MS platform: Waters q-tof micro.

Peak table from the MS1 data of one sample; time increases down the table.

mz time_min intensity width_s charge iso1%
788.574 4.63 2.6e3 2 - -
762.479 4.63 2.6e3 3 1 46
809.597 4.63 2.0e3 3 - -
912.648 4.63 2.0e3 2 1 70
844.580 4.64 2.2e3 2 - -
678.509 4.64 2.2e3 3 1 42
639.539 4.64 1.5e3 2 - -
793.556 4.64 5.4e3 1 - -
648.496 4.64 1.6e3 2 - -
613.521 4.65 3.7e3 2 1 41
874.572 4.65 2.9e3 4 - -
764.551 4.65 2.1e3 2 - -
812.530 4.65 1.8e3 3 - -
858.600 4.65 1.1e4 8 1 56
822.537 4.65 2.0e3 3 - -
808.584 4.65 6.2e3 2 - -
149.026 4.65 2.0e3 1 - -
791.532 4.65 1.4e3 5 - -
857.580 4.65 1.4e3 1 - -
790.550 4.66 4.8e3 5 1 48
556.488 4.66 1.4e3 3 - -
818.602 4.66 1.1e4 3 1 59
764.616 4.66 3.9e3 3 - -
848.560 4.66 3.8e3 4 - -
789.547 4.66 3.7e3 4 - -
563.506 4.66 3.2e3 2 - -
533.495 4.66 2.3e3 2 1 48
696.495 4.66 2.3e3 2 1 54
887.641 4.66 2.1e3 5 - -
900.571 4.66 1.5e3 3 1 46
821.582 4.67 2.0e3 3 - -
285.241 4.67 1.6e3 3 - -
808.601 4.68 7.8e3 3 - -
722.510 4.68 2.1e3 5 - -
722.580 4.68 1.8e3 2 - -
102.128 4.68 1.5e3 5 - -
718.503 4.68 1.5e3 3 - -
757.551 4.68 9.9e3 2 - -
838.551 4.68 7.5e3 3 - -
582.511 4.68 4.3e3 3 - -
886.632 4.68 4.3e3 4 - -
311.259 4.69 6.6e3 3 1 21
589.520 4.69 3.4e3 4 1 42
748.602 4.69 2.9e3 3 - -
802.563 4.69 2.6e3 4 1 43
826.631 4.69 1.7e3 2 - -
814.562 4.69 9.1e3 3 - -
665.461 4.69 2.8e3 6 - -
522.525 4.69 2.4e3 3 - -
709.515 4.69 1.8e3 5 - -
338.343 4.69 1.6e3 6 - -
721.499 4.69 1.5e3 4 - -
743.581 4.69 3.5e3 2 - -
547.473 4.69 3.1e3 3 - -
587.467 4.69 1.7e3 2 - -
802.589 4.69 1.6e3 2 - -
813.539 4.69 1.5e3 2 - -
790.567 4.70 5.1e3 2 - -
807.568 4.70 3.9e3 2 - -
721.508 4.70 1.9e3 2 - -
790.526 4.70 1.8e3 2 - -
888.644 4.70 1.6e3 4 - -
839.565 4.70 5.5e3 5 - -
779.576 4.70 3.9e3 4 - -
708.512 4.70 2.9e3 4 - -
884.615 4.70 2.8e3 3 1 51
733.591 4.70 2.0e3 5 - -
798.531 4.71 4.9e3 5 - -
789.558 4.71 4.5e3 3 - -
579.536 4.71 4.5e3 3 1 40
774.531 4.71 3.2e3 3 - -
632.562 4.71 3.1e3 3 1 32
685.433 4.71 1.4e3 4 - -
716.561 4.71 6.1e3 2 1 62
764.549 4.71 5.4e3 2 1 20
816.576 4.71 4.6e3 1 - -
842.605 4.71 3.8e3 3 1 45
850.560 4.71 2.8e3 4 1 47
733.553 4.71 2.5e3 2 - -
149.024 4.71 2.4e3 4 - -
908.627 4.71 1.6e3 3 - -
826.643 4.71 1.5e3 2 - -
846.631 4.71 6.8e3 2 1 54
631.567 4.71 6.4e3 3 - -
789.616 4.71 3.4e3 1 - -
630.551 4.71 1.7e3 2 - -
887.565 4.72 5.8e3 3 1 52
732.589 4.72 5.3e3 4 - -
655.565 4.72 4.1e3 2 1 46
748.524 4.72 3.7e3 3 1 50
903.596 4.72 3.6e3 3 1 40
891.596 4.72 2.6e3 4 1 55
611.539 4.72 2.5e3 2 1 40
800.542 4.72 1.9e3 2 - -
658.537 4.72 1.4e3 4 1 53
796.606 4.72 1.1e4 1 - -
882.609 4.72 8.5e3 3 1 56
643.567 4.72 7.6e3 2 1 47
920.627 4.72 2.1e3 2 - -
839.647 4.72 1.8e3 2 - -
765.558 4.72 1.5e3 3 - -
840.575 4.72 1.1e4 4 1 46
520.510 4.72 2.3e3 2 - -
849.627 4.72 1.6e3 2 - -
812.533 4.72 1.4e3 1 - -
780.584 4.73 8.9e3 2 - -
738.548 4.73 8.3e3 1 1 37
702.541 4.73 3.0e3 4 - -
830.513 4.73 2.9e3 2 1 60
585.523 4.73 2.5e3 2 1 36
791.560 4.73 1.6e3 2 - -
830.505 4.73 3.2e3 2 1 55
799.537 4.73 2.9e3 3 - -
839.622 4.74 5.1e3 2 - -
761.507 4.74 1.8e3 2 - -
809.615 4.74 2.6e3 2 - -
676.526 4.74 2.2e3 2 - -
758.564 4.75 4.1e3 5 - -
677.543 4.75 1.4e3 3 - -
627.538 4.75 3.2e3 3 1 37
760.416 4.75 2.5e3 1 - -
760.369 4.75 1.8e3 1 - -
759.627 4.75 1.7e3 3 - -
1162.865 4.75 1.5e3 1 - -
772.529 4.76 2.2e3 1 - -
739.590 4.76 1.5e3 2 - -
802.576 4.77 2.0e3 3 - -
719.597 4.77 1.6e3 2 - -
735.077 4.77 1.1e4 1 - -
735.220 4.77 7.9e3 1 1 24
736.371 4.77 3.7e3 1 - -
735.367 4.77 2.1e3 2 2 117
832.587 4.77 1.9e3 2 - -
1149.854 4.77 1.5e3 4 - -
765.602 4.77 3.1e3 3 - -
185.077 4.77 2.1e3 4 - -
734.207 4.77 1.4e3 1 - -
838.551 4.77 1.4e3 2 - -
716.524 4.78 2.3e3 2 - -
759.555 4.78 1.8e3 4 - -
766.558 4.78 1.7e3 3 2 143
761.482 4.78 2.2e3 3 - -
779.560 4.78 2.1e3 4 2 75
797.607 4.78 1.4e3 2 - -
760.033 4.79 1.4e3 2 - -
746.402 4.79 1.4e3 2 - -
761.841 4.80 5.4e3 4 2 117
761.330 4.80 3.4e3 3 - -
1162.855 4.80 2.0e3 6 1 53
761.685 4.80 1.9e3 2 - -
109.949 4.80 1.9e3 1 - -
1159.852 4.80 1.4e3 3 - -
742.539 4.80 8.0e3 4 - -
762.751 4.80 2.9e3 2 - -
797.648 4.80 1.8e3 2 - -
762.853 4.80 1.8e3 4 - -
110.168 4.80 1.3e3 1 - -
779.552 4.81 2.7e3 1 1 70
760.213 4.81 2.0e3 1 - -
780.577 4.81 1.8e3 3 - -
579.539 4.81 1.4e3 2 - -
765.604 4.81 4.1e3 2 - -
680.481 4.81 4.0e3 3 - -
1162.356 4.81 1.7e3 6 - -
746.284 4.81 1.5e3 4 - -
787.360 4.81 1.4e3 2 - -
606.555 4.81 5.2e3 5 - -
743.543 4.81 4.1e3 4 - -
719.576 4.81 3.9e3 6 - -
1175.868 4.81 2.3e3 1 - -
607.391 4.81 1.6e3 3 - -
738.549 4.82 9.8e3 3 1 41
759.629 4.82 2.7e3 2 - -
791.622 4.82 2.0e3 3 - -
760.177 4.82 1.5e3 1 - -
761.650 4.82 4.2e3 6 - -
753.551 4.82 2.4e3 1 - -
787.750 4.82 2.0e3 3 - -
681.485 4.82 1.9e3 2 - -
785.587 4.83 2.6e3 6 - -
787.125 4.83 8.6e3 2 - -
787.274 4.83 6.2e3 2 1 26
787.427 4.83 2.3e3 3 - -
1175.360 4.83 1.9e3 2 - -
708.508 4.83 1.5e3 4 - -
757.624 4.83 4.2e3 3 - -
772.525 4.83 3.5e3 3 1 61
560.502 4.83 3.4e3 2 - -
502.498 4.83 2.7e3 3 1 42
787.866 4.83 1.8e3 3 - -
788.067 4.83 1.6e3 3 - -
793.063 4.83 1.5e3 2 - -
364.262 4.83 1.4e3 4 - -
786.250 4.83 1.4e3 3 - -
631.566 4.85 6.9e3 4 1 53
1175.869 4.85 3.2e3 2 2 90
891.596 4.85 2.5e3 7 - -
908.617 4.85 1.5e3 3 - -
824.556 4.86 7.8e3 5 1 50
780.560 4.86 3.8e3 3 - -
546.524 4.86 2.6e3 3 - -
849.619 4.86 1.8e3 3 - -
840.576 4.86 9.8e3 6 1 52
760.648 4.86 5.6e3 4 - -
754.569 4.86 4.6e3 3 1 40
761.513 4.86 1.4e3 4 - -
798.542 4.86 8.0e3 3 1 57
816.623 4.86 4.4e3 1 - -
1188.369 4.86 2.7e3 4 2 117
1175.368 4.86 2.5e3 4 - -
702.539 4.86 2.4e3 3 - -
837.544 4.86 1.7e3 5 - -
833.585 4.86 1.5e3 3 - -
850.560 4.87 4.4e3 3 - -
701.531 4.87 1.9e3 4 - -
1176.868 4.87 1.4e3 5 - -
759.608 4.87 1.2e4 4 - -
764.600 4.87 8.5e3 1 - -
668.620 4.87 4.9e3 2 1 36
778.569 4.87 3.3e3 6 - -
842.605 4.87 2.9e3 2 - -
838.560 4.87 4.6e3 2 1 70
848.615 4.87 3.7e3 2 - -
788.528 4.87 2.5e3 6 - -
836.534 4.87 2.3e3 3 - -
832.577 4.87 2.0e3 4 - -
657.580 4.87 1.6e3 3 - -
749.526 4.87 1.5e3 2 - -
608.523 4.87 1.4e3 4 - -
850.631 4.88 8.7e3 3 1 59
888.648 4.88 6.8e3 3 1 55
876.569 4.88 2.9e3 3 - -
606.551 4.88 2.4e3 2 - -
844.655 4.88 1.9e3 5 - -
708.517 4.88 1.4e3 3 - -
877.600 4.88 1.4e3 1 - -
842.578 4.88 2.2e3 3 1 32
836.543 4.88 2.9e3 5 - -
847.632 4.88 1.8e3 2 - -
741.538 4.88 1.8e3 1 - -
765.559 4.89 8.7e3 3 - -
825.619 4.89 8.6e3 3 - -
818.625 4.89 2.5e3 2 - -
787.521 4.89 1.6e3 4 - -
845.649 4.89 1.5e3 5 - -
846.634 4.89 3.3e3 2 1 46
634.540 4.89 1.5e3 4 - -
839.557 4.90 2.0e3 2 - -
760.510 4.90 1.7e3 2 - -
826.605 4.91 1.8e3 2 1 38
551.500 4.91 3.2e3 3 1 53
813.522 4.91 1.7e3 3 - -
800.603 4.92 1.4e3 1 - -
769.000 4.92 6.1e3 2 - -
806.510 4.92 4.7e3 3 1 47
769.212 4.92 1.5e3 1 - -
778.561 4.93 1.6e3 2 - -
889.662 4.93 2.7e3 2 - -
115.223 4.93 1.6e3 2 - -
863.636 4.94 7.6e3 5 1 36
714.534 4.94 2.7e3 1 - -
688.528 4.95 5.6e3 3 1 45
801.611 4.95 1.4e3 1 - -
653.541 4.95 1.8e3 1 - -
802.572 4.96 3.5e3 3 1 51
756.494 4.96 2.5e3 3 - -
851.622 4.96 1.7e3 2 - -
818.605 4.96 8.2e3 3 1 43
714.541 4.96 2.2e3 3 1 47
782.507 4.97 2.9e3 2 - -
710.590 4.97 2.3e3 3 - -
606.554 4.97 1.9e3 8 1 34
658.596 4.97 1.8e3 2 - -
658.540 4.97 8.0e3 3 1 42
788.527 4.97 3.4e3 3 - -
762.516 4.97 2.8e3 4 1 55
729.604 4.97 1.6e3 1 - -
737.579 4.97 1.3e3 2 - -
657.581 4.98 5.2e3 3 - -
313.274 4.98 3.7e3 3 1 23
917.614 4.98 2.2e3 2 - -
811.604 4.98 2.0e3 6 - -
934.635 4.98 1.4e3 2 1 53
605.546 4.98 7.6e3 9 - -
809.591 4.98 6.2e3 4 - -
684.554 4.98 6.0e3 3 1 56
841.574 4.98 2.9e3 5 1 63
810.665 4.98 2.8e3 2 - -
782.497 4.98 1.8e3 2 1 75
636.537 4.98 1.6e3 2 - -
876.653 4.98 1.5e3 3 - -
635.542 4.98 3.7e3 2 1 40
392.293 4.98 2.7e3 3 - -
659.535 4.98 2.5e3 2 - -
848.647 4.98 2.2e3 2 1 47
665.461 4.98 1.9e3 5 - -
785.624 4.98 1.9e3 3 - -
339.289 4.98 1.8e3 4 1 24
634.543 4.98 1.5e3 3 - -
738.537 4.98 1.4e3 2 - -
858.597 4.99 4.3e3 2 1 52
757.618 4.99 3.5e3 2 - -
814.544 4.99 2.6e3 5 1 60
844.620 4.99 2.3e3 3 - -
490.503 4.99 2.2e3 2 - -
149.024 4.99 2.1e3 3 - -
738.545 4.99 2.1e3 2 - -
508.281 4.99 1.8e3 2 - -
918.611 4.99 1.6e3 3 - -
877.653 4.99 1.5e3 1 - -
789.533 4.99 1.4e3 4 - -
537.535 4.99 4.8e3 2 1 37
811.652 4.99 2.1e3 1 - -
846.617 5.00 5.3e3 1 1 49
842.596 5.00 3.4e3 3 1 42
793.549 5.00 2.1e3 3 - -
765.565 5.00 1.7e3 3 - -
809.579 5.00 4.7e3 3 - -
806.569 5.00 4.7e3 3 1 60
634.536 5.00 1.4e3 2 - -
809.651 5.01 8.2e3 8 - -
629.548 5.01 3.2e3 6 1 34
338.343 5.01 1.6e3 3 - -
876.642 5.01 1.5e3 4 1 75
829.682 5.01 1.4e3 3 1 58
390.277 5.01 1.4e3 3 - -
512.314 5.01 8.7e3 3 1 32
816.615 5.01 3.7e3 3 - -
850.570 5.01 3.4e3 3 1 31
817.584 5.01 3.2e3 4 - -
637.551 5.01 2.0e3 4 1 43
810.679 5.01 2.0e3 5 - -
611.540 5.02 1.1e4 3 1 46
783.580 5.02 8.7e3 3 - -
850.629 5.02 6.0e3 4 1 59
562.517 5.02 5.0e3 3 1 38
785.636 5.02 2.5e3 2 - -
522.524 5.02 2.4e3 3 - -
870.668 5.02 1.6e3 2 - -
364.261 5.03 8.5e3 3 1 21
816.569 5.03 5.0e3 6 - -
389.306 5.03 4.9e3 3 1 34
759.584 5.03 1.4e3 2 - -
850.565 5.04 2.7e3 5 1 52
783.573 5.04 7.4e3 4 - -
836.535 5.04 1.9e3 1 1 51
810.633 5.04 3.0e3 1 - -
703.577 5.04 1.8e3 3 - -
773.572 5.04 1.6e3 3 - -
866.645 5.05 2.5e3 3 - -
793.568 5.05 2.4e3 2 - -
811.666 5.05 3.8e3 3 - -
870.656 5.05 1.3e3 1 - -
860.613 5.05 1.0e4 3 1 55
792.564 5.06 7.6e3 3 - -
772.568 5.06 6.0e3 3 - -
767.581 5.06 3.7e3 2 - -
786.531 5.06 2.4e3 2 1 48
886.627 5.06 1.5e3 2 1 67
714.554 5.06 1.5e3 1 - -
809.587 5.06 3.0e3 2 - -
850.649 5.06 2.4e3 1 - -
847.607 5.06 2.2e3 3 - -
842.576 5.06 2.1e3 3 - -
876.580 5.06 1.8e3 3 - -
799.604 5.06 1.7e3 2 - -
851.580 5.06 1.5e3 1 - -
812.538 5.07 5.6e3 7 - -
814.551 5.07 2.9e3 3 - -
758.589 5.07 2.9e3 2 1 77
793.555 5.07 2.2e3 1 - -
827.649 5.07 2.1e3 1 - -
764.540 5.07 1.9e3 3 - -
865.564 5.07 1.7e3 2 - -
837.552 5.07 1.5e3 3 - -
846.603 5.08 3.8e3 4 - -
849.658 5.08 3.5e3 4 - -
733.551 5.08 2.6e3 3 - -
832.644 5.08 2.3e3 2 - -
890.665 5.08 1.6e3 2 - -
759.639 5.08 1.5e3 3 - -
844.617 5.08 4.9e3 3 - -
864.566 5.08 3.0e3 4 1 54
706.540 5.08 2.5e3 3 1 53
848.649 5.09 6.3e3 3 - -
785.564 5.09 6.0e3 5 - -
837.559 5.09 2.3e3 2 - -
842.586 5.09 1.5e3 3 - -
1155.389 5.09 1.4e3 3 2 133
888.649 5.09 7.0e3 3 1 61
836.570 5.09 5.5e3 4 - -
781.591 5.09 4.0e3 4 - -
1142.385 5.09 2.1e3 4 1 51
845.622 5.10 2.8e3 2 - -
765.566 5.10 2.2e3 3 - -
720.520 5.10 1.9e3 1 - -
392.780 5.10 1.5e3 2 2 46
811.577 5.10 1.4e3 1 - -
818.600 5.10 7.5e3 3 1 65
747.114 5.10 2.1e3 2 - -
